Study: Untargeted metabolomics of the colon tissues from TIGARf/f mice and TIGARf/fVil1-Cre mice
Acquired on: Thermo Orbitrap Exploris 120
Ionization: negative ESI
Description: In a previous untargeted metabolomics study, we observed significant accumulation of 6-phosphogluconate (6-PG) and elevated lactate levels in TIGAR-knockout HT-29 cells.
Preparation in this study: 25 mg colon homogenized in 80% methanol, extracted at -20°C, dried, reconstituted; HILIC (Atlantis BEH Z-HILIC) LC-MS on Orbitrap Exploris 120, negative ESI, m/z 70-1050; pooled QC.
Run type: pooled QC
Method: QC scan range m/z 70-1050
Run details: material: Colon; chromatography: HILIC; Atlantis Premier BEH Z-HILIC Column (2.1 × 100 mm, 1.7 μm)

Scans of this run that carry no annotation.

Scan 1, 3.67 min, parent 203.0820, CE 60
**Abundant** 59.0139
**Less abundant** 201.0719

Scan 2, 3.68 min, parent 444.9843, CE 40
**Abundant** 203.0874,202.0788,201.0721
**Less abundant** 116.9722
**Low abundance** 161.9883,202.9762,122.0009,365.7482,419.1718

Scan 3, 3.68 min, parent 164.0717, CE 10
**Abundant** 164.0724,82.9863

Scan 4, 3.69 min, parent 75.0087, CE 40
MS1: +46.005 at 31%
**Abundant** 75.0088
**Less abundant** 72.9936
**Low abundance** 51.1701

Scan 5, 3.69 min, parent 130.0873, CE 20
**Abundant** 130.0875
**Low abundance** 61.9886,123.1317

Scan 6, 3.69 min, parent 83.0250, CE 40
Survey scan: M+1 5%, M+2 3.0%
**Abundant** 83.0252
**Low abundance** 68.0017

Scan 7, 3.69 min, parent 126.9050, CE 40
**Abundant** 126.9051
**Low abundance** 59.0139,73.9715,107.9605

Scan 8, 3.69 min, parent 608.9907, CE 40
**Abundant** 203.0867,202.0788,201.0718
**Low abundance** 116.9731,202.0556,203.0501,201.0262,202.9754,556.5580,141.0158,177.9588,52.0574,61.0782,597.0108,73.9884

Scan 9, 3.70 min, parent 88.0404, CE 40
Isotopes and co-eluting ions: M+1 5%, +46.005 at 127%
**Abundant** 88.0404
**Low abundance** 58.1881,56.6683

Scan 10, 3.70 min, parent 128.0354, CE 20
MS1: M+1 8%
**Abundant** 128.0355
**Low abundance** 110.4818

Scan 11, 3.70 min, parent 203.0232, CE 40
**Abundant** 59.0139,201.0714
**Less abundant** 203.0253
**Low abundance** 78.9192,64.9470,122.0971

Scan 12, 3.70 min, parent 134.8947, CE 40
**Abundant** 134.8948,66.0098
**Less abundant** 108.0318,93.0207,92.0254
**Low abundance** 99.9259

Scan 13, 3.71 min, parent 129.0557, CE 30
**Abundant** 129.0559,88.3480

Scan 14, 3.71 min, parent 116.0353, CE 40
**Abundant** 99.9263

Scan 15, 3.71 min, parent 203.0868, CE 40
**Abundant** 59.0139,203.0871,201.0715
**Low abundance** 159.0335,110.8607,116.0426

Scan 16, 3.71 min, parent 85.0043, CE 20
**Abundant** 68.6974

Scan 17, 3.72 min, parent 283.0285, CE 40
**Abundant** 203.0872,202.0788,201.0720
**Less abundant** 59.0140,201.0259
**Low abundance** 202.9769,181.1528,139.0510,80.1037,76.9432

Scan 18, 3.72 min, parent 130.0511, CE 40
**Abundant** 130.0510,51.3287

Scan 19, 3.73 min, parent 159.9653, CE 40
**Abundant** 61.9884,133.0268
**Less abundant** 66.0099
**Low abundance** 54.0106,93.0205,123.0919,58.8967,128.1588

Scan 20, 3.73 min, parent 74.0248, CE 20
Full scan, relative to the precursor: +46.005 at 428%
**Abundant** 74.0248
**Low abundance** 67.0712

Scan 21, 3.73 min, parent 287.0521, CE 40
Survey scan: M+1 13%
**Abundant** 202.0788,203.0869,201.0719
**Low abundance** 112.0980,111.0201,215.0764

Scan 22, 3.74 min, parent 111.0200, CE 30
**Abundant** 111.0201
**Low abundance** 60.7851,53.3273,57.8348,66.9829

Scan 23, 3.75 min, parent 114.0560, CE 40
**Abundant** 114.0561
**Low abundance** 55.6140,104.2028,59.0140,83.7256

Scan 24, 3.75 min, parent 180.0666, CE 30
**Abundant** 162.0562,140.1004,93.0567,74.9708,180.0649

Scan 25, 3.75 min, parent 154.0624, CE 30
**Abundant** 112.0521,154.0629,88.0004,151.0157

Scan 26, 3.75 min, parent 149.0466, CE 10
**Abundant** 149.0471
**Less abundant** 143.8522,76.0730

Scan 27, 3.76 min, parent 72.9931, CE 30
**Abundant** 72.9933
**Less abundant** 57.2021

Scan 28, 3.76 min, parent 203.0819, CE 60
**Abundant** 59.0139,201.0717
**Low abundance** 60.0175,57.0344

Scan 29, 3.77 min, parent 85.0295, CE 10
**Abundant** 85.0296,57.9935

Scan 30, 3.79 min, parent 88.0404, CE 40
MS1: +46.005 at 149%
**Abundant** 88.0404
